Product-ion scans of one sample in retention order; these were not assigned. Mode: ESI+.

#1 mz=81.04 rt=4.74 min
53.039|11.48, 53.998|30.91, 54.034|100.00

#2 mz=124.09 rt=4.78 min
82.945|31.23, 83.060|21.55, 96.044|4.85,
103.054|2.70, 124.087|100.00

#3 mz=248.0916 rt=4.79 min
56.050|11.79, 65.039|7.25, 84.044|100.00,
91.054|75.29, 92.058|3.73, 102.055|15.00,
130.050|93.02, 136.075|4.20, 137.079|4.32

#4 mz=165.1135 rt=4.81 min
66.034|33.15, 83.060|14.62, 101.025|4.28,
101.079|15.34, 107.060|100.00, 119.036|3.22,
124.087|57.81, 148.087|50.88, 165.114|24.82

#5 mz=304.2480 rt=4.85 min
53.003|5.72, 55.055|12.46, 69.070|76.42,
83.085|3.29, 85.029|13.46, 111.116|100.00,
199.168|11.27

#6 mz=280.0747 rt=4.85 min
56.050|23.34, 84.044|26.93, 88.039|9.27,
93.057|11.07, 118.053|7.98, 130.050|30.22,
151.032|100.00

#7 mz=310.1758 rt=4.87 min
83.060|6.67, 84.045|66.26, 85.029|6.92,
91.054|43.97, 129.065|14.64, 130.050|100.00,
136.075|11.15, 147.077|9.59, 248.090|7.25,
265.120|12.32

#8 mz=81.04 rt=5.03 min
53.039|3.94, 53.998|34.72, 54.034|100.00

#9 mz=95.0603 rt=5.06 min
53.998|100.00, 54.034|72.22, 95.060|31.13

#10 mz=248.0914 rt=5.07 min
56.050|9.95, 65.039|7.22, 84.044|100.00,
91.054|82.23, 92.057|5.31, 102.055|14.11,
130.050|99.07, 137.079|4.93

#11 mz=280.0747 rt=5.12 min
56.050|21.35, 84.045|23.33, 88.039|9.16,
93.057|11.85, 118.053|6.32, 130.050|32.45,
151.032|100.00

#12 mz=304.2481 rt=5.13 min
53.002|8.35, 55.054|15.53, 69.070|97.61,
83.085|3.47, 85.029|8.48, 111.116|100.00,
199.168|11.52

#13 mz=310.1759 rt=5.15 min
83.060|6.62, 84.044|72.80, 91.054|42.48,
129.065|11.84, 130.050|100.00, 136.075|12.60,
147.077|10.05, 247.108|4.05, 248.090|7.21,
265.119|11.48

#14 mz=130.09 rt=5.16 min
56.050|10.29, 84.044|100.00, 112.076|3.92

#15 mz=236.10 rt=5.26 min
62.929|23.62, 64.928|24.69, 171.869|5.18,
189.880|100.00, 212.898|53.03

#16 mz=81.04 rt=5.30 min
53.998|38.70, 54.034|100.00

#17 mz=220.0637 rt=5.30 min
56.050|47.22, 62.929|10.62, 84.044|64.79,
88.039|100.00, 91.054|3.11, 112.040|6.51,
130.050|98.78, 187.883|20.78, 196.884|12.45

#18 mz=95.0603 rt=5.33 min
53.998|100.00, 54.034|69.29, 68.050|3.60,
95.060|24.34

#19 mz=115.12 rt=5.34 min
55.054|32.91, 72.081|100.00, 74.096|29.93,
115.123|9.63

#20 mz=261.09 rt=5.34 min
55.018|34.35, 70.065|4.26, 76.022|4.53,
84.044|4.74, 84.081|18.16, 91.054|4.24,
98.060|100.00, 122.027|5.74, 164.038|6.40,
240.922|4.22

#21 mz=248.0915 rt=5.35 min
56.050|10.22, 65.039|6.00, 84.044|100.00,
91.054|77.69, 92.057|4.90, 102.055|15.26,
130.050|97.51, 137.079|4.76

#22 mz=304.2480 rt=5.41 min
53.002|4.32, 55.054|10.50, 69.070|63.57,
83.085|3.31, 85.029|10.02, 111.116|100.00,
199.168|11.24

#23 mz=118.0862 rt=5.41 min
58.066|100.00, 59.073|6.09, 72.044|6.03,
76.076|46.12, 100.075|39.11, 118.086|22.90

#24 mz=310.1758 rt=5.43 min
83.060|7.68, 84.044|67.82, 91.054|42.21,
129.065|13.42, 130.050|100.00, 136.076|12.66,
147.077|10.31, 247.108|4.94, 248.090|6.66,
265.120|11.89

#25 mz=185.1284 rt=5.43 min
69.033|6.34, 70.065|13.61, 98.060|55.03,
100.075|6.10, 125.107|16.46, 126.091|100.00,
143.118|8.36, 185.129|15.84

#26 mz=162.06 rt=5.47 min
53.039|4.76, 65.039|4.22, 75.027|43.14,
88.039|100.00, 105.033|51.90, 116.052|3.36,
162.059|25.27

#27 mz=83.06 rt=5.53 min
55.055|58.99, 55.222|45.58, 65.847|55.71,
81.553|52.72, 83.061|100.00

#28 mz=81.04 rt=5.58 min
53.998|37.70, 54.034|100.00

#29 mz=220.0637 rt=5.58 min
56.050|50.59, 62.929|7.80, 84.044|65.14,
88.039|82.08, 91.054|5.65, 112.040|7.65,
130.050|100.00, 187.883|16.24, 196.882|5.93

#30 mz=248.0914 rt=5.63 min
56.050|9.71, 65.039|4.58, 84.044|100.00,
91.054|64.21, 92.058|3.63, 102.055|10.19,
130.050|76.81, 137.079|4.12

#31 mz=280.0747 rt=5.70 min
56.050|21.86, 84.044|27.66, 88.039|10.85,
93.057|11.32, 118.053|5.30, 130.050|30.30,
151.032|100.00

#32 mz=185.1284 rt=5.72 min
69.033|7.00, 70.065|13.46, 98.060|55.37,
100.075|5.04, 125.107|13.49, 126.091|100.00,
143.118|8.39, 185.129|19.04

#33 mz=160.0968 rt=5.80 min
69.034|25.66, 70.065|29.35, 72.080|15.20,
86.060|100.00, 98.060|81.15, 98.096|50.24,
100.075|77.39, 124.076|14.70, 142.086|99.46,
160.097|74.51

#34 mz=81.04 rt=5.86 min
53.998|43.60, 54.034|100.00

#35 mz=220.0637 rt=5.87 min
56.050|44.92, 62.929|10.08, 84.045|62.26,
88.039|97.80, 112.040|6.38, 114.037|6.05,
130.050|100.00, 187.883|16.26, 196.882|6.24

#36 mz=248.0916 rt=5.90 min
56.050|7.53, 65.039|3.90, 84.044|100.00,
91.054|81.79, 92.057|5.11, 102.055|9.99,
130.050|88.53

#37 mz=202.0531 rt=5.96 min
58.995|3.15, 89.015|3.42, 94.065|48.19,
95.073|20.07, 102.091|5.23, 123.068|100.00,
135.181|3.44, 138.055|3.21, 184.099|3.95,
202.054|38.77

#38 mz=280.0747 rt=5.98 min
56.050|22.13, 84.045|28.37, 88.039|10.24,
93.057|9.74, 118.053|7.34, 130.050|27.39,
149.023|3.24, 151.032|100.00

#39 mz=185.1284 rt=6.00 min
69.034|6.05, 70.065|14.51, 98.060|57.81,
100.075|5.72, 125.108|17.61, 126.091|100.00,
143.118|10.25, 185.129|26.37

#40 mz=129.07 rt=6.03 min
83.060|100.00, 86.097|4.91, 88.076|29.44

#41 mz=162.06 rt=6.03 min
53.003|4.12, 53.039|4.35, 58.065|4.06,
60.045|3.79, 75.027|47.88, 88.039|100.00,
89.109|3.55, 105.033|57.62, 145.814|4.02,
162.059|9.33

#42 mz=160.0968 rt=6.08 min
56.050|10.59, 69.033|24.40, 70.065|21.69,
72.081|9.73, 86.060|61.82, 98.060|65.28,
98.096|44.43, 100.075|100.00, 142.086|61.96,
160.096|52.54

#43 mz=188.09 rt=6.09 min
60.045|3.69, 64.927|100.00, 100.075|15.42,
105.954|5.32, 123.965|85.55, 124.076|4.30,
146.080|7.12, 146.980|38.04, 188.093|6.38

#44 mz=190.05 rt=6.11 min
84.081|3.33, 85.065|3.48, 89.039|23.06,
116.050|29.66, 149.023|3.65, 162.055|100.00,
190.051|44.34

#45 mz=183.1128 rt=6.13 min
56.050|6.69, 68.050|15.65, 96.044|55.27,
98.060|5.35, 98.984|6.92, 100.075|47.00,
123.092|12.68, 124.076|100.00, 141.102|13.29,
183.113|10.85

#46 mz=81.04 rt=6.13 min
53.998|38.48, 54.034|100.00

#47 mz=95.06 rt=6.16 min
53.998|100.00, 54.034|87.74, 68.050|8.09,
95.060|43.07

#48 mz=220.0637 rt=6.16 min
56.050|51.81, 62.929|16.76, 84.044|61.43,
88.039|91.99, 114.037|3.21, 129.950|3.50,
130.050|100.00, 178.054|4.16, 187.883|31.35,
196.882|11.25

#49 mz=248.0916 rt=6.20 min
56.050|6.03, 65.039|4.96, 84.044|100.00,
91.054|83.30, 97.976|3.28, 102.055|8.97,
130.050|83.98

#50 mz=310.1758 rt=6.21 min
56.050|4.22, 83.060|6.10, 84.045|70.56,
91.054|43.29, 129.065|14.32, 130.050|100.00,
136.075|12.10, 147.077|11.35, 248.091|6.90,
265.120|14.58

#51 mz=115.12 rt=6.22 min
55.054|43.48, 72.081|100.00, 74.096|38.26,
115.123|31.20

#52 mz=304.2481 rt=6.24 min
53.002|5.11, 55.054|12.65, 69.070|77.15,
111.116|100.00, 199.168|11.33

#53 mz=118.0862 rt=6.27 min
58.066|100.00, 59.073|7.45, 72.045|8.14,
76.076|42.48, 100.075|35.08, 118.086|48.07

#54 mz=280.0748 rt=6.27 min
56.050|20.37, 84.044|28.10, 88.039|11.68,
93.057|12.45, 118.053|7.51, 130.050|34.86,
149.023|3.54, 150.027|5.05, 151.032|100.00

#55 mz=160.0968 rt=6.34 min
69.033|24.50, 70.065|25.85, 86.060|52.78,
96.081|4.65, 98.060|68.80, 98.096|57.13,
100.075|100.00, 124.076|10.25, 142.086|75.78,
160.097|72.36

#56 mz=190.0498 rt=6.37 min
81.070|3.00, 89.039|23.80, 115.039|3.14,
116.050|28.98, 134.059|4.61, 149.023|3.52,
162.055|100.00, 190.051|35.38

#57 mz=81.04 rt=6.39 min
53.998|32.59, 54.034|100.00

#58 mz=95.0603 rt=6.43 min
53.998|100.00, 54.034|93.55, 67.029|3.19,
68.050|6.65, 95.060|36.06

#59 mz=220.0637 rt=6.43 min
56.050|36.77, 62.929|17.85, 84.044|62.60,
88.039|89.36, 119.046|3.11, 130.050|100.00,
176.116|3.42, 187.882|39.65, 196.882|5.79,
210.897|4.61

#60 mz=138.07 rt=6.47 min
57.995|34.77, 94.065|100.00, 105.976|49.37,
110.060|89.43, 110.072|78.86

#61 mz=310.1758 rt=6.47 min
83.060|7.20, 84.045|66.41, 91.054|45.19,
129.065|12.55, 130.050|100.00, 136.075|12.78,
147.077|11.24, 247.107|4.87, 248.091|6.47,
265.120|13.15

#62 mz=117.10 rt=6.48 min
72.044|65.72, 74.096|100.00, 100.075|54.30,
117.103|27.86

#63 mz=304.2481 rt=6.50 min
53.003|5.77, 55.055|13.01, 69.070|84.77,
111.117|100.00, 199.168|13.34

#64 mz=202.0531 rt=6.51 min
80.049|6.83, 94.065|36.87, 95.073|15.10,
123.068|100.00, 202.055|43.02

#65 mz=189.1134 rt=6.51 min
64.927|4.90, 65.916|3.68, 66.034|49.05,
106.905|5.76, 107.060|100.00, 130.068|4.31,
148.087|43.46, 189.113|92.04

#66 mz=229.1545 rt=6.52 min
60.081|8.17, 70.065|60.16, 84.044|5.88,
84.088|5.00, 100.075|6.12, 142.087|20.97,
229.158|100.00

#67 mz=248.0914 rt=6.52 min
56.050|11.49, 78.913|4.98, 84.045|100.00,
91.054|66.99, 102.055|23.51, 130.050|82.28,
164.846|5.17, 167.936|5.47

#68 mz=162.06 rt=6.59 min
60.081|4.55, 75.026|34.40, 85.065|4.58,
88.039|100.00, 102.092|6.01, 105.033|18.07,
162.059|20.96

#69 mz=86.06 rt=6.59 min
56.050|3.21, 58.065|1.58, 69.070|6.83,
71.073|16.88, 86.060|100.00

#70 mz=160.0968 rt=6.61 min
69.034|31.86, 70.065|34.89, 86.060|53.61,
96.081|11.11, 98.060|100.00, 98.097|61.38,
100.075|94.48, 124.076|16.86, 142.086|86.13,
160.097|91.02

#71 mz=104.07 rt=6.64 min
58.065|24.78, 60.081|41.67, 62.060|100.00,
86.060|35.60, 104.071|5.89

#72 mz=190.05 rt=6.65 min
65.039|4.21, 85.064|3.94, 87.019|3.73,
89.039|22.49, 108.063|6.16, 116.050|23.63,
144.103|4.00, 149.023|6.35, 162.055|100.00,
190.051|36.40

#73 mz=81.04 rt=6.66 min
53.998|38.99, 54.034|100.00

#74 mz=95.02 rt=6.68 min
53.998|100.00, 54.034|84.42, 68.050|5.74

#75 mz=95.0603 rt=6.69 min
53.998|100.00, 54.034|79.20, 68.050|3.20,
95.060|30.37

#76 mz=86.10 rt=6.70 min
56.050|2.41, 69.070|3.56, 71.073|16.43,
86.097|100.00

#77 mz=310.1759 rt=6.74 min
83.060|6.62, 84.044|64.21, 91.054|43.65,
129.065|11.88, 130.050|100.00, 136.075|12.68,
147.077|10.57, 247.107|4.67, 248.090|6.77,
265.120|13.29

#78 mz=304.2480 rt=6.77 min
53.003|5.72, 55.055|13.78, 69.070|89.79,
111.116|100.00, 199.169|14.83

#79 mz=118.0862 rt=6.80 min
58.065|81.30, 59.073|19.93, 72.044|4.79,
76.076|24.24, 100.075|22.08, 118.086|100.00

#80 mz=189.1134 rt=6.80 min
66.034|47.05, 106.905|9.22, 107.060|100.00,
148.087|45.83, 189.112|75.98

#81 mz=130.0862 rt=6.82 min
56.050|8.87, 57.070|7.07, 58.065|23.89,
74.096|5.59, 84.044|32.57, 84.081|53.66,
88.075|17.27, 112.076|100.00, 130.087|40.41

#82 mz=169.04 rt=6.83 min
62.990|6.09, 65.006|13.87, 73.010|8.28,
88.034|18.25, 89.042|17.66, 90.013|6.85,
97.076|3.56, 100.075|21.89, 105.036|100.00,
123.056|16.83

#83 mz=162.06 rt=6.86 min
58.995|5.55, 75.026|43.53, 88.039|100.00,
103.039|8.94, 162.057|14.14

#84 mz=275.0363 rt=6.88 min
70.065|10.08, 130.941|5.02, 143.016|100.00,
144.993|6.81, 161.027|38.18, 198.101|5.67,
216.980|5.52, 220.829|6.08, 234.077|23.39,
244.230|5.17

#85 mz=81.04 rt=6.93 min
53.998|34.30, 54.034|100.00

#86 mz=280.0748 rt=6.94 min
56.050|21.24, 84.045|23.55, 88.039|7.15,
93.057|11.99, 118.053|6.19, 130.050|26.22,
149.023|3.63, 151.032|100.00, 193.135|4.33,
239.138|8.16

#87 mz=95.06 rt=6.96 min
53.998|100.00, 54.034|86.47, 68.050|3.38,
95.060|24.50

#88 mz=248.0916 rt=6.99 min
56.050|9.75, 65.039|6.24, 84.044|100.00,
91.054|71.78, 92.058|3.85, 102.055|11.58,
130.050|82.23, 137.079|3.10, 231.140|3.35

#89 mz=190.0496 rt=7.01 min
89.039|19.71, 116.050|26.10, 134.059|4.01,
162.055|100.00, 190.049|43.29

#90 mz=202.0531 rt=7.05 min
80.049|6.54, 94.065|40.11, 95.073|19.95,
123.068|100.00, 138.056|3.85, 202.052|42.75

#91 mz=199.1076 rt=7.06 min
66.034|16.20, 108.068|16.10, 109.076|25.07,
121.076|59.86, 125.071|19.78, 133.076|28.54,
135.092|43.38, 163.087|49.66, 181.096|39.55,
199.107|100.00

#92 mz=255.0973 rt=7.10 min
53.039|10.69, 56.050|9.33, 81.034|43.77,
84.045|100.00, 84.081|8.80, 109.029|30.20,
126.055|14.18, 129.065|4.68, 130.050|72.56,
150.091|7.58

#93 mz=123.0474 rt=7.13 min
59.049|3.40, 62.990|36.43, 65.006|13.16,
77.006|23.67, 80.050|3.03, 105.037|100.00,
123.047|9.79

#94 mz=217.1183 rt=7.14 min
56.050|12.57, 70.065|37.79, 84.044|100.00,
112.076|74.37, 129.103|20.95, 130.050|34.74,
157.098|16.42, 158.081|15.36, 171.113|15.59,
175.108|20.04

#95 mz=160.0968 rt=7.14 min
55.055|4.28, 56.050|7.26, 69.034|8.25,
70.065|8.32, 86.060|57.76, 98.060|22.71,
98.096|14.14, 100.075|100.00, 142.086|26.44,
160.097|19.20

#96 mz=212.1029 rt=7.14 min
58.065|21.08, 70.065|24.35, 72.081|16.43,
83.060|22.86, 90.092|12.11, 109.076|26.88,
123.011|19.75, 124.087|100.00, 166.097|54.58,
170.093|22.81

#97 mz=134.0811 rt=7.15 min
55.018|9.95, 56.050|9.50, 62.060|100.00,
70.065|9.33, 72.044|23.56, 74.060|34.20,
88.075|24.62, 98.060|9.80, 116.071|54.54,
134.082|29.35

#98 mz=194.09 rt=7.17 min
80.049|3.66, 96.044|4.44, 110.060|12.70,
126.055|15.39, 136.039|5.63, 153.065|100.00

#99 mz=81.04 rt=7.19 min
53.998|34.59, 54.034|100.00

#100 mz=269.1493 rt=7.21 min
58.066|6.29, 72.045|8.69, 100.075|100.00,
169.133|47.97, 269.149|34.33

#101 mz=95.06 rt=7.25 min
53.998|100.00, 54.034|72.31, 68.050|12.18,
95.060|74.66

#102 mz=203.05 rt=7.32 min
81.053|4.48, 94.065|16.19, 95.069|28.66,
95.073|4.82, 96.076|17.27, 123.068|24.08,
124.071|100.00, 139.058|5.14

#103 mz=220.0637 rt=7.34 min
55.055|9.89, 56.050|49.19, 84.044|57.18,
88.039|100.00, 97.101|5.41, 112.040|7.78,
125.096|7.17, 130.050|94.73, 187.882|7.43,
203.110|11.67

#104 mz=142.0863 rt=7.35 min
55.055|5.85, 56.050|8.79, 68.050|63.53,
69.070|7.99, 72.081|7.97, 86.060|5.93,
96.081|69.87, 100.075|38.23, 124.076|5.18,
142.087|100.00

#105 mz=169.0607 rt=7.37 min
54.034|9.26, 68.050|4.57, 81.045|4.79,
84.044|3.60, 95.060|17.35, 96.068|11.46,
97.076|19.82, 123.055|100.00, 125.071|20.76,
169.060|19.68

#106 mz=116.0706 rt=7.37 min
55.018|40.48, 55.054|12.65, 56.049|2.07,
57.034|10.96, 59.991|2.43, 70.065|31.13,
71.049|48.83, 98.060|42.90, 99.044|18.29,
116.071|100.00

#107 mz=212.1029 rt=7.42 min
58.066|11.91, 83.061|22.01, 96.068|16.60,
109.076|33.74, 123.011|13.23, 124.087|100.00,
125.070|12.15, 166.097|25.27, 170.092|19.74,
195.076|10.96

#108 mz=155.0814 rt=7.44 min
54.034|3.02, 68.050|9.27, 91.021|4.28,
95.060|100.00, 109.076|12.89, 114.067|4.02,
114.091|4.19, 137.071|55.47, 155.082|20.54

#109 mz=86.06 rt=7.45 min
53.003|4.50, 54.034|1.04, 68.050|7.96,
69.033|3.93, 69.058|15.52, 69.070|3.23,
86.060|100.00

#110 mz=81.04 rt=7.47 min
53.998|34.16, 54.034|100.00

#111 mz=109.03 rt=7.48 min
62.990|100.00, 65.006|72.46, 94.907|3.99,
109.032|39.97

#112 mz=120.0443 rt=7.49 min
65.039|64.55, 92.050|100.00, 120.044|74.46

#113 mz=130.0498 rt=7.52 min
56.050|93.60, 84.044|100.00, 88.039|74.85,
94.963|4.46, 119.904|4.69, 130.050|25.61

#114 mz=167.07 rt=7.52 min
57.034|6.60, 57.070|6.59, 67.054|19.12,
85.065|100.00, 121.076|8.77, 149.062|8.47,
167.072|7.09

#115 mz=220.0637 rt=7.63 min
56.050|47.78, 81.057|3.66, 84.044|63.18,
88.039|100.00, 112.040|5.49, 114.037|4.24,
130.050|98.24, 187.883|3.68

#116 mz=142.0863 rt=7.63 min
56.050|7.03, 68.050|77.88, 86.060|4.72,
96.081|61.91, 100.076|21.25, 142.086|100.00

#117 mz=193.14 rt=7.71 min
59.049|100.00, 117.092|5.61, 129.053|12.49,
146.060|3.45, 147.063|59.03

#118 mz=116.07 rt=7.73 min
55.018|18.30, 55.054|28.56, 59.990|3.12,
69.033|4.21, 70.065|39.50, 72.045|19.35,
98.060|100.00, 116.071|66.80

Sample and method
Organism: Homo sapiens
Acquired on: Q Exactive
This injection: method: pHILIC, Q Exactive, positive mode MS/MS; smoking: NonSmoker; extract: chloroform/methanol/water (1:3:1); clinical group: resistant hypertension patients; material: urine
Title: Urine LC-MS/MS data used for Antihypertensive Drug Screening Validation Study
